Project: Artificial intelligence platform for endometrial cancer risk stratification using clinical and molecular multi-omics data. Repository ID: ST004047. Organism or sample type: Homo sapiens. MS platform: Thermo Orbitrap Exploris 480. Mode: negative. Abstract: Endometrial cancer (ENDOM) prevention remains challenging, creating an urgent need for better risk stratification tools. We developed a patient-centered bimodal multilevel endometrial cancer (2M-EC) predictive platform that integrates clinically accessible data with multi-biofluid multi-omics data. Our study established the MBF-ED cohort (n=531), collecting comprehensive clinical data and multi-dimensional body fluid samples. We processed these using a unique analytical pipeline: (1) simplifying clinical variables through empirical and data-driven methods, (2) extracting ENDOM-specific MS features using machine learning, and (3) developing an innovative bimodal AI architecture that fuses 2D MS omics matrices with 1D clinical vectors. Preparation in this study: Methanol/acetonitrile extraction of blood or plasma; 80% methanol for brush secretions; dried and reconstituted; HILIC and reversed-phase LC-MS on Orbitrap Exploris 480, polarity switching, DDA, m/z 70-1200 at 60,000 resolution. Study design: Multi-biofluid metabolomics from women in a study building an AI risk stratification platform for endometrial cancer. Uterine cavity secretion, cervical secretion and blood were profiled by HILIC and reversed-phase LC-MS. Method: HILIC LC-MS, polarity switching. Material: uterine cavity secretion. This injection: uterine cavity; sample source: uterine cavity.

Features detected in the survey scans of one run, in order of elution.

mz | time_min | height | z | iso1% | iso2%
844.605 | 1.05 | 5.2e5 | - | - | -
125.097 | 1.05 | 4.9e5 | - | - | -
288.779 | 1.06 | 2.2e6 | - | - | -
347.229 | 1.06 | 6.0e5 | - | - | -
119.050 | 1.06 | 4.0e5 | - | - | -
176.998 | 1.07 | 1.5e6 | - | - | -
209.155 | 1.07 | 1.3e6 | - | - | -
138.971 | 1.07 | 8.9e5 | - | - | -
116.080 | 1.07 | 8.8e5 | - | - | -
199.134 | 1.07 | 8.4e5 | - | - | -
180.842 | 1.07 | 3.6e5 | - | - | -
163.061 | 1.08 | 2.5e6 | - | - | -
427.216 | 1.08 | 9.8e5 | - | - | -
270.226 | 1.08 | 6.7e5 | - | - | -
223.082 | 1.09 | 1.3e6 | - | - | -
223.028 | 1.09 | 5.7e5 | - | - | -
127.999 | 1.10 | 2.0e6 | - | - | -
166.994 | 1.10 | 1.8e6 | - | - | -
100.988 | 1.10 | 8.3e5 | - | - | -
151.051 | 1.10 | 8.1e5 | - | - | -
225.008 | 1.11 | 1.5e6 | - | - | -
393.016 | 1.11 | 1.5e6 | - | - | -
218.031 | 1.11 | 1.3e6 | - | - | -
194.049 | 1.11 | 1.0e6 | - | - | -
147.030 | 1.11 | 6.9e5 | - | - | -
272.024 | 1.11 | 6.3e5 | - | - | -
307.228 | 1.11 | 4.2e5 | - | - | -
260.035 | 1.11 | 4.1e5 | - | - | -
170.997 | 1.12 | 3.6e6 | - | - | -
254.014 | 1.12 | 1.7e6 | - | - | -
262.944 | 1.12 | 1.5e6 | - | - | -
245.022 | 1.12 | 8.8e5 | - | - | -
226.830 | 1.12 | 8.7e5 | - | - | -
153.031 | 1.12 | 7.2e5 | - | - | -
135.999 | 1.12 | 6.7e5 | - | - | -
135.945 | 1.12 | 4.5e5 | - | - | -
198.041 | 1.12 | 4.2e5 | - | - | -
116.934 | 1.12 | 4.1e5 | - | - | -
306.933 | 1.12 | 4.0e5 | - | - | -
117.929 | 1.13 | 3.7e6 | - | - | -
137.007 | 1.13 | 2.1e6 | - | - | -
163.009 | 1.13 | 2.0e6 | - | - | -
351.021 | 1.13 | 1.4e6 | - | - | -
92.051 | 1.13 | 1.0e6 | - | - | -
110.025 | 1.13 | 5.5e5 | - | - | -
202.018 | 1.13 | 5.0e5 | - | - | -
207.025 | 1.13 | 4.5e5 | - | - | -
256.997 | 1.13 | 4.2e5 | - | - | -
357.258 | 1.14 | 4.6e6 | 1 | 21 | -
71.014 | 1.14 | 3.9e6 | - | - | -
297.028 | 1.14 | 2.3e6 | - | - | -
164.018 | 1.14 | 1.9e6 | - | - | -
270.207 | 1.14 | 8.5e5 | - | - | -
944.580 | 1.14 | 7.7e5 | 1 | 77 | -
535.034 | 1.14 | 7.5e5 | - | - | -
920.581 | 1.14 | 6.1e5 | - | - | -
313.002 | 1.14 | 5.6e5 | - | - | -
247.996 | 1.14 | 5.1e5 | - | - | -
302.936 | 1.14 | 4.4e5 | - | - | -
166.051 | 1.14 | 4.0e5 | - | - | -
126.929 | 1.14 | 3.9e5 | - | - | -
234.008 | 1.14 | 3.9e5 | - | - | -
233.067 | 1.14 | 3.6e5 | - | - | -
421.227 | 1.14 | 3.6e5 | - | - | -
205.029 | 1.16 | 5.0e6 | - | - | -
327.044 | 1.16 | 3.6e6 | 1 | 12 | 11
365.000 | 1.16 | 3.5e6 | - | - | -
244.933 | 1.16 | 3.2e6 | - | - | -
73.030 | 1.16 | 2.4e6 | - | - | -
375.275 | 1.16 | 1.4e6 | - | - | -
190.885 | 1.16 | 1.3e6 | - | - | -
301.043 | 1.16 | 9.2e5 | - | - | -
438.026 | 1.16 | 7.8e5 | - | - | -
322.015 | 1.16 | 7.6e5 | - | - | -
137.004 | 1.16 | 7.2e5 | - | - | -
120.975 | 1.16 | 6.1e5 | - | - | -
114.936 | 1.16 | 5.7e5 | - | - | -
111.025 | 1.16 | 5.4e5 | - | - | -
366.997 | 1.16 | 5.3e5 | - | - | -
186.006 | 1.16 | 5.0e5 | - | - | -
178.844 | 1.16 | 4.7e5 | - | - | -
524.167 | 1.16 | 4.2e5 | - | - | -
219.028 | 1.16 | 3.9e5 | - | - | -
114.934 | 1.17 | 1.6e6 | - | - | -
119.035 | 1.17 | 1.5e6 | - | - | -
82.961 | 1.17 | 1.2e6 | - | - | -
81.953 | 1.17 | 8.5e5 | - | - | -
161.003 | 1.17 | 7.2e5 | - | - | -
71.014 | 1.18 | 5.1e6 | - | - | -
121.972 | 1.18 | 2.2e6 | - | - | -
216.985 | 1.18 | 1.5e6 | - | - | -
164.015 | 1.18 | 1.5e6 | - | - | -
350.030 | 1.18 | 1.4e6 | - | - | -
153.982 | 1.18 | 8.5e5 | - | - | -
139.007 | 1.18 | 5.1e5 | - | - | -
83.014 | 1.19 | 2.5e6 | - | - | -
253.145 | 1.19 | 8.2e5 | - | - | -
245.933 | 1.19 | 4.6e5 | - | - | -
206.032 | 1.19 | 4.5e5 | - | - | -
205.035 | 1.19 | 4.4e5 | - | - | -
